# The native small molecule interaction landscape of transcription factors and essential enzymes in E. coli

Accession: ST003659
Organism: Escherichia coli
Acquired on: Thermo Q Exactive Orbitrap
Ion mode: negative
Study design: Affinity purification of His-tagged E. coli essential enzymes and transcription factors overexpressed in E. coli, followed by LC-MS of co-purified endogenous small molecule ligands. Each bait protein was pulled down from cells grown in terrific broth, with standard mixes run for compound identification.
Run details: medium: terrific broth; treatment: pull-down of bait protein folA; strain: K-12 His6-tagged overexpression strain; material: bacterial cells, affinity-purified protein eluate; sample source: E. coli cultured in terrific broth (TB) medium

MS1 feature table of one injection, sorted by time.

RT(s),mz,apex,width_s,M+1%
152,182.081,1.2e4,15,-
152,186.157,1.1e4,17,-
154,125.899,2.1e4,20,-
154,130.925,2.0e4,77,-
154,200.894,1.8e4,70,-
154,320.873,1.4e4,33,-
154,144.054,1.1e4,9,-
156,492.808,1.3e4,26,-
157,149.933,1.4e4,40,-
159,193.923,1.5e4,41,-
159,168.910,1.1e4,12,-
159,418.857,1.1e4,18,-
160,178.071,5.6e4,79,-
160,234.932,1.4e4,13,-
161,355.340,1.5e4,55,-
161,149.079,1.4e4,19,-
161,147.044,1.2e4,24,-
164,125.899,2.3e4,14,-
164,196.024,1.3e4,13,-
164,269.176,1.2e4,19,-
164,350.838,9.6e3,9,-
165,191.070,1.2e4,19,-
165,277.144,1.1e4,10,-
166,149.096,1.3e4,38,-
166,135.080,1.2e4,12,-
166,119.049,1.1e4,29,-
166,120.080,1.1e4,6,-
169,224.077,4.0e4,64,-
169,187.115,1.7e4,129,-
169,285.271,1.4e4,20,-
169,251.128,1.4e4,50,-
169,148.039,1.3e4,19,-
170,186.084,1.5e4,56,-
170,249.098,1.2e4,9,-
170,193.050,1.1e4,19,-
170,214.189,9.5e3,12,-
171,211.170,1.6e4,79,-
171,197.902,1.2e4,27,-
171,117.045,1.2e4,46,-
171,285.134,1.2e4,22,-
171,176.894,1.2e4,12,-
173,125.899,2.5e4,5,-
174,205.086,1.1e4,15,-
175,150.063,1.5e4,55,-
177,162.076,2.8e4,301,-
177,271.228,1.8e4,111,-
177,134.045,1.4e4,12,-
177,311.223,1.3e4,28,-
177,164.034,1.0e4,9,-
178,109.028,1.6e4,155,-
178,201.149,1.5e4,85,-
178,172.974,1.4e4,19,-
179,186.157,1.3e4,12,-
179,149.079,1.2e4,26,-
179,131.045,1.1e4,9,-
179,186.120,1.0e4,12,-
180,169.069,1.3e4,31,-
182,269.077,2.5e4,29,-
182,226.071,1.4e4,22,-
182,142.899,1.3e4,50,-
183,125.899,4.3e4,13,-
183,144.054,1.5e4,35,-
183,242.212,1.3e4,22,-
183,129.029,9.8e3,10,-
184,134.023,1.3e4,23,-
184,234.932,1.0e4,12,-
186,144.102,1.2e4,6,-
188,137.096,1.2e4,23,-
189,157.032,3.3e4,28,-
189,226.108,1.7e4,13,-
189,355.340,1.3e4,13,-
189,193.050,1.3e4,18,-
191,286.002,1.7e4,64,-
191,300.018,1.6e4,38,-
191,196.061,1.6e4,37,-
191,258.134,1.5e4,29,-
191,350.838,1.4e4,12,-
191,204.087,1.4e4,37,-
192,114.055,3.0e4,329,-
193,215.009,1.5e4,23,-
193,165.003,1.2e4,27,-
193,149.096,1.2e4,17,-
193,210.040,1.1e4,36,-
195,215.111,5.2e4,32,-
195,240.124,1.9e4,13,-
196,330.308,1.8e4,87,-
196,1281.977,1.2e4,10,-
197,125.899,6.2e4,19,-
197,153.018,2.9e4,249,-
197,139.050,1.7e4,93,-
197,249.097,1.3e4,32,-
198,261.098,1.7e4,47,-
200,170.045,4.1e4,107,-
200,144.073,2.0e4,261,-
200,355.340,1.5e4,20,-
200,314.033,1.5e4,15,-
201,150.956,2.0e4,84,-
201,259.082,1.7e4,66,-
201,237.087,1.6e4,12,-
201,144.990,1.2e4,8,-
201,137.096,1.1e4,6,-
202,189.127,1.5e4,88,-
202,162.981,1.3e4,12,-
203,283.155,1.6e4,87,-
203,223.097,1.5e4,102,-
203,132.065,1.5e4,52,-
203,123.027,1.3e4,24,-
203,186.120,1.2e4,12,-
205,211.060,1.3e4,37,-
205,233.191,1.3e4,5,-
206,230.103,7.0e4,22,-
206,242.103,2.0e4,58,-
206,199.006,1.5e4,12,-
206,224.056,1.4e4,12,-
207,168.029,1.7e5,19,-
207,278.132,4.7e4,17,-
207,188.092,3.0e4,33,-
207,127.094,1.8e4,15,-
207,222.040,1.7e4,9,-
207,245.066,1.3e4,6,-
209,125.899,7.8e4,10,-
209,242.212,1.2e4,19,-
209,144.054,1.2e4,22,-
210,235.118,2.2e4,190,-
210,244.985,1.5e4,32,-
210,123.055,1.3e4,9,-
211,152.107,2.8e4,17,-
211,150.063,1.4e4,58,-
212,193.035,1.3e4,17,-
214,227.985,1.4e4,6,-
215,330.308,1.7e4,14,-
215,214.942,1.3e4,9,-
216,167.107,1.6e4,113,-
216,152.985,1.2e4,13,-
218,256.082,2.7e4,9,-
218,303.144,2.4e4,115,-
218,305.124,2.3e4,54,-
218,270.888,2.0e4,26,-
218,118.997,1.6e4,36,-
218,247.082,1.6e4,56,-
218,303.108,1.4e4,17,-
218,313.931,1.4e4,14,-
218,144.990,1.4e4,11,-
219,231.123,1.5e4,9,-
219,304.900,1.3e4,24,-
220,291.145,6.7e4,19,-
220,182.045,3.8e4,19,-
220,270.134,2.0e4,9,-
220,319.139,2.0e4,24,-
220,134.972,1.7e4,11,-
220,194.081,1.7e4,29,-
221,220.146,1.6e5,5,-
221,247.170,2.8e4,10,-
223,341.288,2.1e4,118,-
223,168.972,1.8e4,37,-
223,270.215,1.8e4,130,-
223,250.144,1.5e4,102,-
224,328.049,1.8e4,6,-
224,150.008,1.8e4,54,-
225,167.034,5.2e4,14,-
225,293.124,2.8e4,22,-
225,275.150,1.9e4,50,-
226,285.098,1.6e4,13,-
226,226.071,1.5e4,47,-
228,125.899,9.5e4,24,-
228,226.994,3.8e4,9,-
228,239.067,2.6e4,8,-
228,307.139,2.1e4,34,-
230,194.045,2.3e4,10,-
230,195.029,1.5e4,14,-
232,334.150,5.3e4,13,-
232,171.011,2.0e4,18,-
233,335.171,1.3e5,14,17
233,125.034,2.0e4,239,-
233,186.084,1.4e4,15,-
233,213.025,1.3e4,14,-
233,195.050,1.3e4,10,-
234,220.146,1.8e5,5,-
234,207.138,1.8e4,142,-
234,271.228,1.5e4,17,-
234,168.022,1.5e4,11,-
235,151.042,2.0e4,13,-
235,116.042,1.4e4,120,-
237,293.175,1.6e4,46,-
237,210.040,1.5e4,14,-
237,1381.969,1.2e4,14,-
238,163.039,4.3e4,338,-
238,189.127,1.4e4,13,-
239,202.108,3.8e4,31,-
239,170.035,2.6e4,178,-
239,141.110,1.7e4,13,-
239,286.002,1.4e4,18,-
241,325.165,3.5e4,6,-
241,137.096,1.7e4,31,-
241,133.065,1.5e4,19,-
242,125.899,1.1e5,13,-
242,351.166,3.4e4,18,-
242,317.124,2.0e4,40,-
242,158.992,1.8e4,115,-
242,250.144,1.5e4,17,-
